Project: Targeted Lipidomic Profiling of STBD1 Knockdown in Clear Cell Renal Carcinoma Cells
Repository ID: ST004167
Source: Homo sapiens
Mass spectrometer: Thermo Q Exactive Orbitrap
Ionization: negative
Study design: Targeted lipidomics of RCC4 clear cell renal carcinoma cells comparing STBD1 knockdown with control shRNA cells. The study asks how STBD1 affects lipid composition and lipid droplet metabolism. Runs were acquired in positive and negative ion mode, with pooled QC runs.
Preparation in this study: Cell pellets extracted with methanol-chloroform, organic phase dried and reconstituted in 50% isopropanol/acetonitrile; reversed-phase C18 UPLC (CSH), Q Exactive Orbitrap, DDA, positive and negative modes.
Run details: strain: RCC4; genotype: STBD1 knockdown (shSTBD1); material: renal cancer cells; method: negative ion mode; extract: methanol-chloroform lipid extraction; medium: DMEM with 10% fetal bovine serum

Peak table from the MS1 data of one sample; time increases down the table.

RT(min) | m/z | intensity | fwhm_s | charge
10.27 | 848.5558 | 9.4e4 | 11 | 1
10.27 | 1062.5459 | 5.9e4 | 13 | 1
10.27 | 916.5429 | 5.9e4 | 13 | 1
10.27 | 1239.8217 | 5.6e4 | 7 | -
10.27 | 870.5631 | 4.9e4 | 8 | 1
10.27 | 984.5286 | 4.6e4 | 13 | -
10.27 | 1130.5328 | 3.6e4 | 8 | -
10.27 | 920.5558 | 3.1e4 | 13 | -
10.27 | 210.9493 | 2.6e4 | 23 | -
10.27 | 1052.5170 | 2.4e4 | 8 | -
10.27 | 359.2079 | 2.0e4 | 18 | -
10.30 | 884.6001 | 1.3e5 | 21 | 1
10.30 | 801.5742 | 8.9e4 | 8 | -
10.30 | 742.5018 | 7.9e4 | 8 | 1
10.30 | 313.2387 | 7.2e4 | 216 | -
10.30 | 633.5582 | 6.5e4 | 7 | -
10.30 | 952.5867 | 5.8e4 | 11 | 1
10.30 | 1150.7471 | 5.1e4 | 11 | -
10.30 | 908.6016 | 4.6e4 | 11 | 1
10.30 | 972.5197 | 4.2e4 | 7 | -
10.30 | 473.3051 | 2.8e4 | 15 | -
10.30 | 942.5542 | 2.6e4 | 11 | -
10.30 | 1056.5295 | 2.5e4 | 10 | -
10.30 | 238.9316 | 2.0e4 | 11 | -
10.30 | 976.5833 | 1.9e4 | 15 | -
10.30 | 823.5423 | 1.4e4 | 11 | -
10.32 | 904.5307 | 9.6e4 | 8 | -
10.32 | 866.5147 | 6.7e4 | 12 | 1
10.32 | 826.5134 | 3.1e4 | 13 | -
10.32 | 868.6355 | 2.4e4 | 29 | -
10.32 | 279.8567 | 2.3e4 | 18 | -
10.32 | 856.5329 | 1.7e4 | 15 | -
10.35 | 830.4877 | 9.3e4 | 10 | 1
10.35 | 972.4762 | 9.2e4 | 11 | 1
10.35 | 826.4751 | 7.9e4 | 13 | 1
10.35 | 301.1663 | 5.6e4 | 8 | -
10.35 | 870.6241 | 4.9e4 | 13 | -
10.35 | 966.4613 | 4.3e4 | 11 | 1
10.35 | 1040.4658 | 3.5e4 | 15 | 1
10.35 | 1034.4495 | 3.0e4 | 8 | -
10.35 | 211.0973 | 2.5e4 | 70 | -
10.35 | 1515.1233 | 1.9e4 | 6 | -
10.35 | 257.1394 | 1.9e4 | 31 | -
10.35 | 499.3643 | 1.8e4 | 59 | -
10.35 | 241.1081 | 1.7e4 | 29 | -
10.35 | 443.3018 | 1.7e4 | 10 | -
10.35 | 950.4848 | 1.6e4 | 8 | -
10.38 | 1452.8946 | 1.7e5 | 6 | 1
10.38 | 808.5030 | 1.6e5 | 10 | 1
10.38 | 785.5076 | 1.2e5 | 11 | 1
10.38 | 1402.0644 | 1.1e5 | 6 | 1
10.38 | 1474.0600 | 1.1e5 | 8 | 1
10.38 | 221.1544 | 9.6e4 | 107 | -
10.38 | 1424.0464 | 8.2e4 | 6 | 1
10.38 | 898.4749 | 8.1e4 | 10 | 1
10.38 | 880.5016 | 7.9e4 | 8 | 1
10.38 | 824.5431 | 6.8e4 | 13 | 1
10.38 | 1446.1297 | 5.3e4 | 8 | 1
10.38 | 895.4661 | 4.7e4 | 8 | -
10.38 | 655.3513 | 4.6e4 | 6 | -
10.38 | 800.4537 | 4.5e4 | 8 | -
10.38 | 701.4326 | 3.1e4 | 6 | -
10.38 | 943.6280 | 2.5e4 | 8 | -
10.38 | 1016.4760 | 2.5e4 | 10 | -
10.38 | 962.4493 | 2.4e4 | 13 | -
10.38 | 206.9419 | 2.2e4 | 13 | -
10.38 | 815.5157 | 2.0e4 | 8 | -
10.38 | 208.0647 | 1.5e4 | 10 | -
10.41 | 1478.0942 | 9.0e4 | 7 | 1
10.41 | 835.5229 | 8.9e4 | 10 | -
10.41 | 265.1481 | 8.6e4 | 15 | -
10.41 | 1502.0920 | 8.4e4 | 7 | 1
10.41 | 989.6982 | 7.8e4 | 5 | -
10.41 | 988.6939 | 7.1e4 | 12 | -
10.41 | 750.4741 | 6.8e4 | 7 | -
10.41 | 1022.4931 | 6.0e4 | 8 | 1
10.41 | 876.4905 | 5.7e4 | 11 | -
10.41 | 1528.1099 | 5.3e4 | 5 | -
10.41 | 338.1976 | 5.1e4 | 88 | -
10.41 | 948.4899 | 5.0e4 | 7 | -
10.41 | 1500.0770 | 4.8e4 | 7 | -
10.41 | 894.4629 | 4.3e4 | 13 | -
10.41 | 1496.1419 | 3.9e4 | 10 | 1
10.41 | 944.4784 | 3.5e4 | 10 | -
10.41 | 852.4868 | 3.4e4 | 13 | -
10.41 | 1542.0484 | 2.8e4 | 8 | -
10.41 | 1429.0827 | 2.8e4 | 8 | -
10.41 | 491.3595 | 2.7e4 | 44 | -
10.41 | 820.4844 | 2.6e4 | 10 | -
10.41 | 239.2092 | 2.6e4 | 8 | -
10.41 | 207.1386 | 2.5e4 | 75 | -
10.41 | 327.2179 | 2.1e4 | 37 | -
10.41 | 756.5885 | 2.1e4 | 20 | -
10.41 | 792.5664 | 2.0e4 | 8 | -
10.41 | 269.1553 | 1.9e4 | 28 | -
10.41 | 309.2076 | 1.8e4 | 24 | -
10.41 | 299.1865 | 1.4e4 | 15 | -
10.43 | 862.5190 | 1.5e5 | 12 | 1
10.43 | 962.6788 | 1.3e5 | 8 | 1
10.43 | 784.5042 | 7.3e4 | 6 | -
